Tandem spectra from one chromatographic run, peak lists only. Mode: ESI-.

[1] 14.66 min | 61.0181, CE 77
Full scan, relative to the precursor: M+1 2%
strong (>30%): 61.018
weak (<5%): 46.970

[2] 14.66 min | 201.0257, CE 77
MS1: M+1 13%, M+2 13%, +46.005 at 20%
strong (>30%): 59.014
medium (5-30%): 113.555 52.065 49.599 121.851

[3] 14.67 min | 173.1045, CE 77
strong (>30%): 154.948
medium (5-30%): 76.970 131.083
weak (<5%): 136.937

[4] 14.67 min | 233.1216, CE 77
strong (>30%): 214.914 151.119
medium (5-30%): 154.948 76.971 136.937 229.083 196.904 124.094

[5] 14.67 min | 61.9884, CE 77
strong (>30%): 61.988
medium (5-30%): 45.994

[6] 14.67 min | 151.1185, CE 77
strong (>30%): 151.119
weak (<5%): 102.094 46.002 104.110

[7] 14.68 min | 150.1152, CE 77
strong (>30%): 150.115
medium (5-30%): 132.906 80.037 71.557 66.301 72.294

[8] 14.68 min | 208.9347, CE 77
strong (>30%): 151.119 55.676 88.978 140.710 75.270 71.445 65.376 52.431

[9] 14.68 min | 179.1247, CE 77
strong (>30%): 136.100
weak (<5%): 179.126 42.018

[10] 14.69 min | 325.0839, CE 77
strong (>30%): 151.118
medium (5-30%): 154.947 172.958 221.893

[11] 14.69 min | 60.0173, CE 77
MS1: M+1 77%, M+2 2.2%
strong (>30%): 60.017
weak (<5%): 59.014

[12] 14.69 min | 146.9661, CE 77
strong (>30%): 61.988
medium (5-30%): 45.994

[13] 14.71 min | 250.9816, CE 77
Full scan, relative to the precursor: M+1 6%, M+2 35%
strong (>30%): 95.551 137.341 95.459 78.676

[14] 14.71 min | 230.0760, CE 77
strong (>30%): 61.988
medium (5-30%): 66.398 51.057 77.517 126.315 113.725 61.855

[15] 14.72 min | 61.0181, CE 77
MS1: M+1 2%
strong (>30%): 61.018
weak (<5%): 60.993

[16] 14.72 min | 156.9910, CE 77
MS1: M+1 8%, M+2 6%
strong (>30%): 59.014
medium (5-30%): 115.073

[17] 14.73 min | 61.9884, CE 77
strong (>30%): 61.988
medium (5-30%): 45.994

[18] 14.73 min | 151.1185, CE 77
strong (>30%): 151.119
weak (<5%): 102.094 104.110 46.001

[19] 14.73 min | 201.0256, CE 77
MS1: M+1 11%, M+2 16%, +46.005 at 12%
strong (>30%): 59.014
medium (5-30%): 122.393 120.585 110.683 52.614 74.722 55.967

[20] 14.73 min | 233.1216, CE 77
strong (>30%): 151.119 214.914
medium (5-30%): 136.937 154.947 214.939 59.014 196.906 74.894

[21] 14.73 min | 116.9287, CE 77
strong (>30%): 116.929 99.926 73.030
weak (<5%): 93.106 42.026

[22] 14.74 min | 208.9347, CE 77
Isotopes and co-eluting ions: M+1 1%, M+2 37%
strong (>30%): 151.119
medium (5-30%): 63.220 192.899 50.507 79.428

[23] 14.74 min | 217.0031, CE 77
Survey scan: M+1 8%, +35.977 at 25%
strong (>30%): 59.014 174.993
medium (5-30%): 217.005 61.889

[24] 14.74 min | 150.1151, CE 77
strong (>30%): 150.115
medium (5-30%): 62.561 57.513

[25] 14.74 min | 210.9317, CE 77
strong (>30%): 151.118 86.823 94.239 183.102 60.787 199.823 187.618

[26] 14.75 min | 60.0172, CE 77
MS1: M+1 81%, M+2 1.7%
strong (>30%): 60.017

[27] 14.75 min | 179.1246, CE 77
strong (>30%): 136.100
medium (5-30%): 179.125 92.857

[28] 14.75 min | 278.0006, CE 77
strong (>30%): 61.989 116.371 157.198 79.173 55.260 124.489 115.626

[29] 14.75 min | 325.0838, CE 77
strong (>30%): 151.118 154.948
medium (5-30%): 53.900 80.002

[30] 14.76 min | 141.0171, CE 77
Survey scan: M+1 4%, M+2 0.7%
strong (>30%): 59.014

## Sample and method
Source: Escherichia coli
Acquired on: Thermo Orbitrap Exploris 240
Preparation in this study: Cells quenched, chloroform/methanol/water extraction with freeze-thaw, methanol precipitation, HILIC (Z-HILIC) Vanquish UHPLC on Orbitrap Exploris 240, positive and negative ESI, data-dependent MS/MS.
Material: bacterial cell pellet
Dose: 4x MIC
Strain: clinical isolate
Time: 2 h
Dataset: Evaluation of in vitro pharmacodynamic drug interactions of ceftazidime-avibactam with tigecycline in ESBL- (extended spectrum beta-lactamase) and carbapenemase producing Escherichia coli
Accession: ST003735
